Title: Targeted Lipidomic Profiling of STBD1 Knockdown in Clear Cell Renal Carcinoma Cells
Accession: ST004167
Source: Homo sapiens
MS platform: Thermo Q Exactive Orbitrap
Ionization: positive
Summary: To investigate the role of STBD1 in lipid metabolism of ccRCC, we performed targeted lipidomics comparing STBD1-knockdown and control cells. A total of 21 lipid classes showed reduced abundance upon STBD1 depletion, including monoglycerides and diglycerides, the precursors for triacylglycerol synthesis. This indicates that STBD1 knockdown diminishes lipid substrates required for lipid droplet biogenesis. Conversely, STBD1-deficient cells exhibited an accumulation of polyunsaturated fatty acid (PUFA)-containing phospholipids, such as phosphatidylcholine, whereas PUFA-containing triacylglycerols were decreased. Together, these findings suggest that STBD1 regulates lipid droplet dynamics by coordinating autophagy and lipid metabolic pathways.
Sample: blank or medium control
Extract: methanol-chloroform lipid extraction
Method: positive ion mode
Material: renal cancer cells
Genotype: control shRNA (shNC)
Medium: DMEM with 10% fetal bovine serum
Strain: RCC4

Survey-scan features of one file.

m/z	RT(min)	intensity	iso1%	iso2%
773.5872	10.42	1.8e4	-	-
229.1073	10.42	1.7e4	-	-
342.3089	10.42	1.7e4	-	-
800.5579	10.44	3.3e5	43	-
822.5393	10.44	1.7e5	52	-
750.5402	10.44	1.6e5	36	-
772.5253	10.44	1.3e5	50	-
564.4694	10.44	1.3e5	-	-
678.5439	10.44	1.1e5	39	-
659.5976	10.44	7.5e4	44	-
473.2651	10.44	4.5e4	-	-
780.5515	10.44	3.3e4	-	-
440.2168	10.44	2.6e4	-	-
275.2774	10.44	2.5e4	-	-
258.2791	10.44	2.1e4	-	-
576.4183	10.44	2.0e4	-	-
890.6640	10.47	2.0e5	50	-
840.5139	10.47	3.9e4	-	-
700.5262	10.47	3.0e4	-	-
276.1958	10.50	3.0e4	-	-
239.2247	10.50	2.3e4	-	-
362.9264	10.50	2.1e4	-	-
864.6484	10.52	4.1e5	60	19
816.5119	10.52	3.3e4	-	-
278.8934	10.52	2.7e4	-	-
589.4810	10.55	3.8e5	30	-
726.5415	10.55	2.4e5	42	-
886.6307	10.55	1.4e5	45	-
636.6771	10.55	1.3e5	41	-
748.5231	10.55	1.2e5	51	-
605.4549	10.55	8.6e4	-	-
639.4966	10.55	6.9e4	-	-
970.7206	10.55	6.7e4	-	-
422.3033	10.55	2.7e4	-	-
852.5701	10.58	2.8e5	54	18
759.6385	10.58	2.0e5	40	15
665.5112	10.58	1.2e5	54	-
798.5387	10.58	1.2e5	-	-
992.7013	10.58	1.0e5	55	-
842.5437	10.58	7.7e4	-	-
781.6234	10.58	7.3e4	-	-
576.5331	10.58	6.8e4	-	-
563.5406	10.58	5.0e4	-	-
920.5600	10.58	4.1e4	-	-
866.5912	10.58	3.6e4	-	-
844.5436	10.58	3.4e4	-	-
206.1903	10.58	2.8e4	-	-
730.5735	10.60	2.7e5	55	-
776.5565	10.60	2.1e5	44	-
665.5341	10.60	1.8e5	39	-
524.5405	10.60	1.2e5	-	-
802.5716	10.60	1.2e5	-	-
798.0918	10.60	9.6e4	90	-
496.5091	10.60	7.4e4	-	-
384.3345	10.60	4.1e4	-	-
733.5932	10.60	3.7e4	-	-
797.5893	10.63	2.1e5	41	-
846.6690	10.63	9.0e4	68	-
1572.1931	10.63	7.9e4	-	-
314.2769	10.63	2.1e4	-	-
833.6504	10.65	2.8e5	45	23
1598.2082	10.65	2.6e5	116	60
788.5565	10.65	2.0e5	-	-
758.6059	10.65	1.5e5	33	-
788.6765	10.65	1.3e5	-	-
1204.4038	10.65	1.2e5	88	-
1625.2242	10.65	1.0e5	-	-
1123.9025	10.65	9.4e4	87	-
788.7147	10.65	8.4e4	-	-
1576.2236	10.65	7.6e4	-	-
691.5277	10.65	4.9e4	-	-
267.2318	10.65	3.7e4	-	-
474.2856	10.65	3.7e4	-	-
377.3261	10.65	3.5e4	-	-
264.1957	10.65	3.4e4	-	-
249.1848	10.65	3.1e4	-	-
921.5925	10.65	3.0e4	-	-
868.5573	10.68	4.3e5	62	40
811.1003	10.68	4.1e5	31	-
895.5769	10.68	3.3e5	41	17
904.6023	10.68	2.6e5	50	16
785.6534	10.68	2.5e5	52	-
823.6060	10.68	2.3e5	83	-
770.5694	10.68	2.2e5	58	-
946.5741	10.68	1.8e5	56	-
936.5446	10.68	9.8e4	-	-
1014.5605	10.68	9.5e4	55	-
1205.9061	10.68	7.7e4	-	-
237.1848	10.68	7.4e4	-	-
1008.5434	10.68	5.5e4	-	-
1004.5324	10.68	5.2e4	-	-
829.7989	10.68	4.5e4	-	-
488.3950	10.68	4.1e4	-	-
908.5689	10.68	3.9e4	-	-
848.6154	10.68	3.6e4	-	-
537.5221	10.68	3.1e4	-	-
252.2321	10.68	3.0e4	-	-
265.0034	10.68	2.7e4	-	-
1310.2085	10.71	3.0e5	93	48
665.4605	10.71	1.3e5	-	-
1185.0448	10.71	1.3e5	78	45
894.5703	10.71	1.1e5	-	-
582.5822	10.71	1.1e5	-	-
872.5679	10.71	1.0e5	54	-
659.6950	10.71	9.4e4	-	-
807.6348	10.71	8.4e4	38	-
840.5750	10.71	5.6e4	79	-
674.6564	10.71	5.4e4	-	-
940.5557	10.71	5.2e4	-	-
229.1434	10.71	5.0e4	-	-
936.8014	10.71	4.9e4	-	-
766.6136	10.71	4.4e4	-	-
830.8015	10.71	4.2e4	-	-
916.6776	10.71	4.2e4	-	-
213.1121	10.71	4.1e4	-	-
992.5657	10.71	4.0e4	-	-
285.2060	10.71	3.7e4	-	-
309.2060	10.71	3.3e4	-	-
814.5531	10.71	3.3e4	-	-
215.1278	10.71	3.2e4	-	-
311.2579	10.71	3.0e4	-	-
239.1640	10.71	2.9e4	-	-
432.2387	10.71	2.9e4	-	-
217.1950	10.71	2.7e4	-	-
438.4673	10.73	2.0e5	19	-
620.5983	10.73	1.2e5	42	-
639.6763	10.73	5.3e4	-	-
1082.5504	10.73	4.4e4	-	-
413.7851	10.73	3.4e4	-	-
253.1795	10.73	3.3e4	-	-
522.0577	10.73	3.2e4	-	-
784.6177	10.73	2.6e4	-	-
822.6012	10.76	2.7e5	-	-
734.6063	10.76	2.3e5	45	15
604.5073	10.76	1.3e5	-	-
822.6632	10.76	1.3e5	52	-
804.5903	10.76	1.1e5	-	-
937.5494	10.76	4.9e4	-	-
930.5522	10.76	3.6e4	-	-
430.9140	10.76	2.5e4	-	-
579.6192	10.78	1.7e5	-	-
615.4965	10.78	1.5e5	38	-
715.7199	10.78	2.7e4	-	-
720.5546	10.81	3.6e5	38	9
631.4705	10.81	4.0e4	-	-
799.6406	10.84	1.7e5	33	-
622.6616	10.84	9.8e4	49	-
742.5366	10.84	7.3e4	-	-
764.6418	10.84	4.6e4	-	-
579.5349	10.84	3.4e4	-	-
701.4111	10.84	3.4e4	-	-
721.5087	10.84	3.2e4	-	-
804.6330	10.86	3.8e5	53	14
657.4865	10.86	5.0e4	-	-
233.1900	10.86	3.4e4	-	-
307.1903	10.86	2.3e4	-	-
760.6225	10.89	3.6e5	50	-
756.6354	10.89	2.4e5	37	-
641.5122	10.89	1.7e5	39	-
1485.9522	10.89	8.1e4	-	-
738.6239	10.89	7.1e4	-	-
819.2888	10.89	5.7e4	-	-
786.6384	10.89	5.1e4	-	-
428.3855	10.89	4.7e4	-	-
757.5904	10.89	4.5e4	-	-
722.5299	10.89	4.4e4	-	-
733.7511	10.89	4.1e4	-	-
767.5797	10.89	3.7e4	-	-
366.1397	10.89	3.5e4	-	-
1604.1593	10.89	3.3e4	-	-
799.5445	10.89	3.3e4	-	-
628.5004	10.89	2.8e4	-	-
763.7773	10.89	2.5e4	-	-
555.5913	10.89	2.4e4	-	-
798.6373	10.92	3.4e5	-	-
840.6494	10.92	2.4e5	63	21
1514.1153	10.92	1.7e5	90	-
1492.1324	10.92	1.7e5	99	43
614.5493	10.92	1.5e5	36	-
782.6044	10.92	1.3e5	42	-
776.6194	10.92	1.3e5	40	-
1558.0784	10.92	1.3e5	112	-
677.6929	10.92	1.2e5	-	-
1536.0966	10.92	1.1e5	101	-
862.6305	10.92	1.1e5	52	-
1578.1446	10.92	9.9e4	92	66
926.5095	10.92	9.5e4	57	-
847.6910	10.92	9.5e4	45	-
848.4929	10.92	8.6e4	48	35
665.5089	10.92	8.4e4	-	-
816.5503	10.92	7.3e4	53	-
821.6239	10.92	7.1e4	66	-
824.6541	10.92	7.1e4	-	-
846.6349	10.92	6.8e4	53	-
784.5265	10.92	5.6e4	-	-
830.5223	10.92	4.9e4	-	-
459.2496	10.92	3.7e4	-	-
806.5079	10.92	3.6e4	-	-
764.7750	10.92	3.2e4	-	-
834.5997	10.92	2.8e4	-	-
910.4882	10.92	2.8e4	-	-
707.7980	10.92	2.8e4	-	-
576.4183	10.92	2.7e4	-	-
884.5363	10.92	2.6e4	-	-
208.1333	10.92	2.4e4	-	-
611.1859	10.92	2.3e4	-	-
442.4013	10.92	2.1e4	-	-
269.1747	10.92	2.1e4	-	-
858.5220	10.95	2.8e5	40	14
716.5597	10.95	1.9e5	52	-
794.5671	10.95	1.6e5	44	-
563.4437	10.95	1.5e5	43	-
787.6704	10.95	9.8e4	-	-
665.5365	10.95	8.7e4	-	-
852.5053	10.95	7.6e4	48	-
369.3519	10.95	7.1e4	-	-
809.6505	10.95	6.1e4	-	-
738.5422	10.95	4.9e4	-	-
640.5667	10.95	4.6e4	-	-
807.8232	10.95	4.3e4	-	-
916.4809	10.95	4.3e4	-	-
875.5119	10.95	3.8e4	-	-
631.5669	10.95	3.6e4	-	-
984.4680	10.95	2.4e4	-	-
243.1591	10.95	2.2e4	-	-
460.2700	10.95	2.2e4	-	-
292.2271	10.95	1.9e4	-	-
906.2607	10.95	1.8e4	-	-
1265.8486	10.97	4.0e5	79	32
1287.8302	10.97	3.0e5	80	31
632.6346	10.97	9.5e4	38	-
812.7008	10.97	8.7e4	-	-
761.6550	10.97	8.0e4	50	-
783.6354	10.97	5.9e4	-	-
794.6866	10.97	5.7e4	-	-
535.5930	10.97	5.5e4	-	-
920.4925	10.97	3.8e4	-	-
612.5930	10.97	3.7e4	-	-
994.4981	10.97	3.6e4	-	-
694.4968	10.97	2.6e4	-	-
465.4534	10.97	1.7e4	-	-
662.6071	11.00	1.6e5	-	-
808.6673	11.00	1.1e5	-	-
1309.8125	11.00	9.7e4	-	-
647.5025	11.00	3.2e4	-	-
705.7348	11.00	2.1e4	-	-
561.6095	11.02	4.4e4	-	-
739.5716	11.02	3.8e4	-	-
782.6504	11.02	3.7e4	-	-
623.6455	11.05	9.5e4	-	-
662.6933	11.05	8.7e4	50	-
599.4920	11.05	6.0e4	93	-
577.4811	11.05	3.1e4	-	-
799.6715	11.08	1.2e5	54	-
806.8201	11.08	8.4e4	-	-
454.9231	11.08	7.7e4	-	-
733.7281	11.08	3.2e4	-	-
666.4644	11.08	2.2e4	-	-
1198.0928	11.11	4.4e5	70	-
678.5283	11.11	1.9e5	42	-
605.5856	11.11	1.5e5	-	-
299.2583	11.11	8.3e4	-	-
668.4995	11.11	8.3e4	-	-
461.9306	11.11	6.0e4	-	-
570.5485	11.11	5.9e4	-	-
813.6859	11.11	5.8e4	45	-
346.3333	11.11	5.5e4	-	-
625.5073	11.11	4.3e4	-	-
821.6540	11.11	4.0e4	-	-
867.6675	11.11	3.5e4	-	-
776.7725	11.11	3.4e4	-	-
535.9422	11.11	2.7e4	-	-
460.2702	11.11	2.2e4	-	-
410.8568	11.11	2.0e4	-	-
294.9390	11.11	1.7e4	-	-
603.4970	11.14	1.1e5	33	-
667.5281	11.14	7.7e4	48	-
848.6541	11.14	6.7e4	70	-
568.5674	11.16	3.9e5	37	-
565.5677	11.19	1.8e5	41	-
649.5174	11.19	1.1e5	50	-
587.5497	11.19	1.1e5	41	-
666.6408	11.19	9.4e4	52	-
666.5806	11.19	8.5e4	46	-
666.6877	11.19	7.7e4	-	-
804.5905	11.19	3.3e4	-	-
661.6142	11.19	2.9e4	-	-
799.6047	11.19	2.7e4	-	-
802.6331	11.22	2.7e5	53	-
828.6487	11.22	1.2e5	60	-
1116.7797	11.22	8.7e4	60	-
1470.9438	11.22	8.0e4	77	-
630.6189	11.22	7.4e4	-	-
1492.9243	11.22	5.6e4	88	-
629.5138	11.22	4.5e4	-	-
1224.7583	11.22	4.1e4	-	-
665.4919	11.22	3.5e4	-	-
824.5555	11.22	2.2e4	-	-
754.5756	11.25	1.5e5	51	-
794.6044	11.25	1.2e5	39	-
866.6645	11.25	5.9e4	-	-
660.6776	11.25	5.2e4	45	-
675.5334	11.25	2.9e4	-	-
825.6195	11.25	2.5e4	-	-
850.6307	11.25	2.2e4	-	-
978.8840	11.25	2.1e4	-	-
780.6331	11.27	4.1e5	48	-
806.6490	11.27	2.8e5	46	-
758.6514	11.27	1.6e5	-	-
1108.7731	11.27	1.4e5	66	-
1130.7551	11.27	1.4e5	60	-
784.6673	11.27	1.1e5	53	-
536.6138	11.27	7.7e4	-	-
622.6139	11.27	4.8e4	-	-
668.6548	11.27	4.5e4	-	-
383.2793	11.27	1.9e4	-	-
828.8022	11.27	1.8e4	-	-
717.5652	11.30	1.1e5	-	-
1267.8640	11.30	5.9e4	79	-
712.6102	11.30	4.9e4	-	-
1289.8448	11.30	4.8e4	-	-
777.7759	11.30	2.0e4	-	-
806.6072	11.33	4.1e5	47	-
691.5284	11.33	2.0e5	56	-
828.5909	11.33	1.1e5	53	-
731.7145	11.33	8.6e4	54	-
850.5703	11.33	7.7e4	49	-
713.7039	11.33	3.3e4	-	-
453.1681	11.33	2.7e4	-	-
918.5570	11.33	2.1e4	-	-
899.7393	11.36	5.6e4	69	-
838.5919	11.36	5.4e4	-	-
602.5490	11.36	3.9e4	-	-
811.7866	11.36	2.2e4	-	-
618.5802	11.39	3.5e5	43	-
818.6487	11.41	2.7e5	47	15
828.6928	11.41	8.3e4	-	-
796.6661	11.41	7.9e4	-	-
1156.7709	11.41	6.1e4	-	-
778.6565	11.41	4.5e4	-	-
1135.7923	11.41	4.2e4	-	-
810.6821	11.41	3.4e4	-	-
783.6089	11.41	3.3e4	-	-
721.5081	11.41	2.7e4	-	-
906.5784	11.41	2.2e4	-	-
855.5817	11.41	2.0e4	-	-
502.3744	11.41	1.9e4	-	-
279.0936	11.41	1.8e4	-	-
704.5591	11.44	2.2e5	43	-
850.6703	11.44	1.6e5	57	-
350.2667	11.44	5.1e4	-	-
611.5619	11.44	5.0e4	-	-
726.5409	11.44	4.6e4	-	-
727.5448	11.44	3.6e4	-	-
748.5260	11.44	3.2e4	-	-
399.3087	11.44	2.4e4	-	-
839.5955	11.44	2.3e4	-	-
536.4443	11.44	2.0e4	-	-
363.3105	11.44	1.8e4	-	-
785.2331	11.47	2.1e5	77	56
636.6404	11.47	8.7e4	-	-
480.5143	11.47	7.6e4	-	-
824.6557	11.47	7.2e4	53	-
792.6322	11.47	6.9e4	-	-
916.6795	11.47	2.5e4	-	-
300.2535	11.47	2.1e4	-	-
932.5948	11.47	2.1e4	-	-
823.6382	11.47	1.9e4	-	-
299.1854	11.47	1.8e4	-	-
668.5314	11.47	1.7e4	-	-
770.6040	11.49	2.8e5	52	-
954.7250	11.49	2.3e5	56	-
630.6187	11.49	1.5e5	61	-
693.5416	11.49	1.3e5	54	-
756.5911	11.49	1.2e5	46	-
648.6293	11.49	9.7e4	-	-
1062.7045	11.49	9.1e4	-	-
369.3518	11.49	8.7e4	-	-
864.6069	11.49	7.5e4	44	-
832.6642	11.49	6.7e4	60	-
910.5133	11.49	6.6e4	32	-
1052.6751	11.49	5.8e4	-	-
688.5877	11.49	4.0e4	-	-
709.5161	11.49	3.7e4	-	-
778.5720	11.49	3.6e4	-	-
854.5789	11.49	3.5e4	-	-
892.6796	11.49	3.5e4	-	-
918.6943	11.49	3.1e4	-	-
907.2615	11.49	1.8e4	-	-
774.5397	11.52	3.5e5	52	-
593.4550	11.52	1.5e5	-	-
808.6216	11.52	1.2e5	50	-
842.5266	11.52	1.0e5	52	-
832.4978	11.52	5.8e4	56	-
473.2651	11.52	5.1e4	-	-
801.6892	11.52	4.6e4	62	-
589.5561	11.52	4.3e4	-	-
480.3090	11.52	4.2e4	-	-
681.6876	11.52	3.8e4	-	-
831.6949	11.52	3.3e4	-	-
